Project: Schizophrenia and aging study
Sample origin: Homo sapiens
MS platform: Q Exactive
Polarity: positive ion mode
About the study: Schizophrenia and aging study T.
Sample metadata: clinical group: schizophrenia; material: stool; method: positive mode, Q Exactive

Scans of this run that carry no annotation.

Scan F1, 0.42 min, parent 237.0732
No.	M/Z	RelativeIntensity
1	55.9349	25
2	81.0883	19
3	86.0964	38
4	87.0441	25
5	88.0756	55
6	89.0595	34
7	90.9765	57
8	91.8884	33
9	114.0917	23
10	124.0757	22
11	126.1277	36
12	138.0554	42
13	154.9414	25
14	159.9878	20
15	165.0547	33
16	183.9121	21
17	208.2037	23
18	213.9232	37
19	213.9406	29
20	220.0964	52
21	237.0733	100

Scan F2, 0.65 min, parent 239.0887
No.	M/Z	RelativeIntensity
1	50.9532	5
2	57.9816	5
3	70.0654	6
4	84.8667	7
5	84.9598	7
6	87.0439	6
7	89.0598	13
8	90.0882	5
9	90.9205	5
10	90.9764	5
11	105.0336	13
12	109.0646	5
13	109.0761	6
14	112.0758	13
15	133.0860	8
16	141.1649	6
17	153.8731	6
18	163.0753	11
19	181.0482	9
20	183.8599	5
21	184.7898	7
22	188.9248	8
23	189.7834	5
24	193.9302	12
25	195.1230	10
26	234.9612	6
27	239.0888	100

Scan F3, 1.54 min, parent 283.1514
No.	M/Z	RelativeIntensity
1	82.9448	5
2	89.0597	10
3	161.0433	7
4	164.9205	13
5	176.7962	6
6	210.8313	6
7	233.1681	6
8	278.9793	6
9	283.1516	100

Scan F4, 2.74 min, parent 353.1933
No.	M/Z	RelativeIntensity
1	66.0831	2
2	67.9031	2
3	70.8800	2
4	79.0540	3
5	89.0596	5
6	90.9765	2
7	91.8885	6
8	97.0649	2
9	99.0439	3
10	125.0958	3
11	139.1117	7
12	181.0495	3
13	200.0111	3
14	209.0806	3
15	239.7796	2
16	250.9946	3
17	328.8769	3
18	353.1930	100

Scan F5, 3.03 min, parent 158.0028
No.	M/Z	RelativeIntensity
1	55.9348	19
2	72.0810	4
3	72.9373	8
4	78.9972	18
5	88.9683	5
6	90.9476	5
7	90.9765	7
8	97.0076	48
9	97.0647	3
10	106.9920	93
11	107.9505	5
12	113.9638	26
13	125.0027	100
14	128.9509	26
15	131.9744	12
16	135.9456	12
17	146.9617	7
18	153.9561	5
19	158.0029	3

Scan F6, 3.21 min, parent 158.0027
No.	M/Z	RelativeIntensity
1	55.9348	15
2	72.0810	6
3	72.9373	6
4	78.9971	19
5	88.9684	5
6	90.9476	6
7	90.9766	15
8	97.0076	45
9	97.0648	4
10	98.0963	4
11	106.9920	95
12	107.9505	5
13	111.9684	4
14	113.9638	28
15	125.0027	100
16	125.9612	4
17	128.9509	22
18	131.9745	12
19	135.9456	11
20	146.9614	7
21	153.9560	3

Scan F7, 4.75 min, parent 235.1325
No.	M/Z	RelativeIntensity
1	50.9355	5
2	57.0703	9
3	80.9482	5
4	83.8895	5
5	86.0965	12
6	90.9767	15
7	113.9643	6
8	118.8721	6
9	126.1281	14
10	150.1325	6
11	151.0764	9
12	172.9772	7
13	177.1276	7
14	179.0709	12
15	217.1225	12
16	235.1327	100

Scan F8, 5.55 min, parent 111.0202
No.	M/Z	RelativeIntensity
1	56.9652	4
2	72.9373	6
3	77.9989	15
4	87.0041	100
5	88.0042	68
6	89.0019	29
7	96.0092	8
8	97.0095	27
9	98.0072	14

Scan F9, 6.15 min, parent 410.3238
No.	M/Z	RelativeIntensity
1	52.0171	6
2	58.0004	6
3	80.9479	12
4	90.9767	17
5	91.8873	8
6	91.8898	8
7	98.9840	10
8	131.9017	8
9	140.0688	13
10	280.7593	8
11	343.2225	32
12	353.0669	9
13	410.3238	100

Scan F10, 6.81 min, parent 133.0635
No.	M/Z	RelativeIntensity
1	65.0263	5
2	72.0811	8
3	79.9964	3
4	86.0964	4
5	88.0041	9
6	89.0019	100
7	90.0007	20
8	91.0005	3
9	92.0369	4
10	93.0447	5
11	97.0095	3
12	98.0072	44
13	99.0060	6
14	100.0139	4
15	106.0525	3
16	107.0125	3
17	117.9594	27
18	118.9674	5
19	119.9572	5
20	133.0636	26

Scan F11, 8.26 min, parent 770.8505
No.	M/Z	RelativeIntensity
1	90.9766	41
2	158.9639	46
3	226.9513	100
4	227.9549	4
5	294.9386	3
6	362.9261	15
7	430.9131	4

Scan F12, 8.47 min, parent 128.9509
No.	M/Z	RelativeIntensity
1	77.9989	14
2	86.0064	6
3	87.0040	100
4	88.9526	4
5	96.0093	7
6	111.9684	4
7	113.9638	62

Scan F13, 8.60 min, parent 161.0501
No.	M/Z	RelativeIntensity
1	55.9348	10
2	72.9373	8
3	80.9451	5
4	84.9598	20
5	88.9684	4
6	90.9475	7
7	105.0337	4
8	113.9637	24
9	114.9566	5
10	114.9673	4
11	116.0525	4
12	116.9664	8
13	116.9719	7
14	117.9799	12
15	120.0236	15
16	128.9509	25
17	130.9494	3
18	131.9745	11
19	132.9702	15
20	132.9741	4
21	133.9702	5
22	138.0344	100
23	138.9863	5
24	139.0296	11
25	139.9826	29
26	140.0301	18
27	146.9615	7
28	161.0500	25
